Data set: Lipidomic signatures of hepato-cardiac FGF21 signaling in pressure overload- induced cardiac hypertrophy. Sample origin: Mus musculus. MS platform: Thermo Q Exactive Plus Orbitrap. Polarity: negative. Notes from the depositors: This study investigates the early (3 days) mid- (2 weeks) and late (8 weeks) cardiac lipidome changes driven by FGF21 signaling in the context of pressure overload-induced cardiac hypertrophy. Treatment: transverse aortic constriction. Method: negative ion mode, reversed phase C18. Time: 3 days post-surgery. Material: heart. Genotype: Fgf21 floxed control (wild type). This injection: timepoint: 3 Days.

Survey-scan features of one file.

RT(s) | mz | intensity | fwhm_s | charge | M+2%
517 | 575.034 | 6.6e4 | 6 | - | -
517 | 317.007 | 6.6e4 | 13 | - | -
517 | 822.440 | 2.2e5 | 14 | - | -
517 | 367.003 | 9.8e4 | 6 | - | -
517 | 994.574 | 9.8e4 | 17 | - | -
517 | 463.003 | 8.2e4 | 15 | - | -
517 | 467.034 | 7.1e4 | 31 | - | -
517 | 595.023 | 6.7e4 | 70 | - | -
517 | 789.055 | 6.6e4 | 8 | - | -
517 | 336.994 | 6.3e4 | 32 | - | -
518 | 868.565 | 2.3e5 | 15 | - | -
518 | 946.581 | 2.0e5 | 21 | 1 | -
518 | 932.543 | 1.2e5 | 11 | 1 | -
518 | 164.894 | 8.5e4 | 56 | - | -
518 | 499.040 | 6.5e4 | 14 | - | -
518 | 629.025 | 6.0e4 | 14 | - | -
519 | 212.997 | 1.0e5 | 12 | - | -
519 | 180.972 | 9.9e4 | 32 | - | -
519 | 200.939 | 7.0e4 | 12 | - | -
519 | 188.887 | 7.0e4 | 23 | - | -
519 | 523.040 | 6.9e4 | 52 | - | -
519 | 571.041 | 6.5e4 | 15 | - | -
519 | 789.586 | 2.4e5 | 8 | - | -
519 | 419.033 | 9.8e4 | 22 | - | -
519 | 359.014 | 7.1e4 | 17 | - | -
519 | 647.053 | 6.2e4 | 39 | - | -
520 | 895.582 | 1.2e5 | 18 | 1 | -
520 | 161.893 | 1.1e5 | 15 | - | -
520 | 465.018 | 1.1e5 | 25 | - | -
520 | 281.005 | 8.6e4 | 30 | - | -
520 | 657.057 | 8.5e4 | 73 | - | -
520 | 187.888 | 7.0e4 | 17 | - | -
520 | 565.012 | 6.2e4 | 16 | - | -
521 | 993.574 | 2.0e5 | 17 | - | -
521 | 869.568 | 1.6e5 | 10 | - | -
521 | 319.002 | 1.0e5 | 4 | - | -
521 | 198.941 | 1.0e5 | 18 | - | -
521 | 1029.526 | 9.6e4 | 16 | - | -
521 | 637.050 | 8.7e4 | 4 | - | -
521 | 206.942 | 8.0e4 | 26 | - | -
521 | 245.004 | 7.9e4 | 12 | - | -
521 | 413.006 | 7.4e4 | 42 | - | -
521 | 203.940 | 6.3e4 | 40 | - | -
521 | 896.460 | 1.5e5 | 13 | - | -
521 | 156.894 | 1.2e5 | 26 | - | -
521 | 793.549 | 1.1e5 | 6 | - | -
521 | 202.939 | 9.9e4 | 44 | - | -
521 | 621.038 | 9.8e4 | 15 | - | -
521 | 377.005 | 8.2e4 | 8 | - | -
521 | 939.470 | 8.2e4 | 7 | - | -
521 | 239.014 | 7.4e4 | 8 | - | -
521 | 187.097 | 7.3e4 | 38 | - | -
521 | 507.028 | 6.9e4 | 5 | - | -
521 | 683.033 | 6.4e4 | 7 | - | -
521 | 533.006 | 5.9e4 | 4 | - | -
522 | 202.993 | 9.5e4 | 33 | - | -
522 | 820.577 | 8.8e4 | 4 | - | -
522 | 597.019 | 8.3e4 | 23 | - | -
522 | 295.001 | 6.5e4 | 4 | - | -
522 | 575.053 | 6.3e4 | 35 | - | -
522 | 525.037 | 6.0e4 | 7 | - | -
522 | 387.027 | 1.1e5 | 46 | - | -
522 | 212.997 | 9.6e4 | 8 | - | -
522 | 445.032 | 9.2e4 | 16 | - | -
522 | 543.047 | 8.4e4 | 75 | - | -
522 | 391.002 | 8.1e4 | 38 | - | -
522 | 517.030 | 7.2e4 | 6 | - | -
522 | 377.025 | 7.2e4 | 47 | - | -
522 | 227.013 | 7.2e4 | 19 | - | -
522 | 621.019 | 7.1e4 | 7 | - | -
522 | 357.019 | 6.1e4 | 5 | - | -
522 | 661.068 | 6.0e4 | 6 | - | -
522 | 230.987 | 5.9e4 | 4 | - | -
523 | 263.015 | 7.2e4 | 21 | - | -
523 | 495.029 | 7.0e4 | 15 | - | -
523 | 319.039 | 6.0e4 | 5 | - | -
523 | 655.041 | 6.0e4 | 10 | - | -
523 | 219.004 | 5.9e4 | 20 | - | -
524 | 899.462 | 8.4e4 | 8 | - | -
524 | 365.005 | 7.5e4 | 17 | - | -
524 | 375.009 | 6.4e4 | 11 | - | -
524 | 599.035 | 6.4e4 | 13 | - | -
524 | 525.019 | 5.9e4 | 23 | - | -
524 | 848.455 | 2.0e5 | 12 | 1 | -
524 | 276.992 | 8.2e4 | 38 | - | -
524 | 413.026 | 6.7e4 | 25 | - | -
524 | 297.017 | 6.7e4 | 9 | - | -
524 | 279.006 | 6.7e4 | 10 | - | -
524 | 224.995 | 6.4e4 | 42 | - | -
524 | 631.022 | 6.4e4 | 9 | - | -
524 | 862.598 | 6.3e4 | 10 | - | -
525 | 561.037 | 1.2e5 | 24 | - | -
525 | 565.049 | 9.0e4 | 61 | - | -
525 | 661.032 | 7.9e4 | 33 | - | -
525 | 451.002 | 7.7e4 | 13 | - | -
525 | 169.086 | 7.4e4 | 27 | - | -
525 | 547.058 | 6.9e4 | 38 | - | -
525 | 230.988 | 6.7e4 | 5 | - | -
525 | 603.047 | 6.7e4 | 9 | - | -
526 | 273.017 | 1.5e5 | 33 | - | -
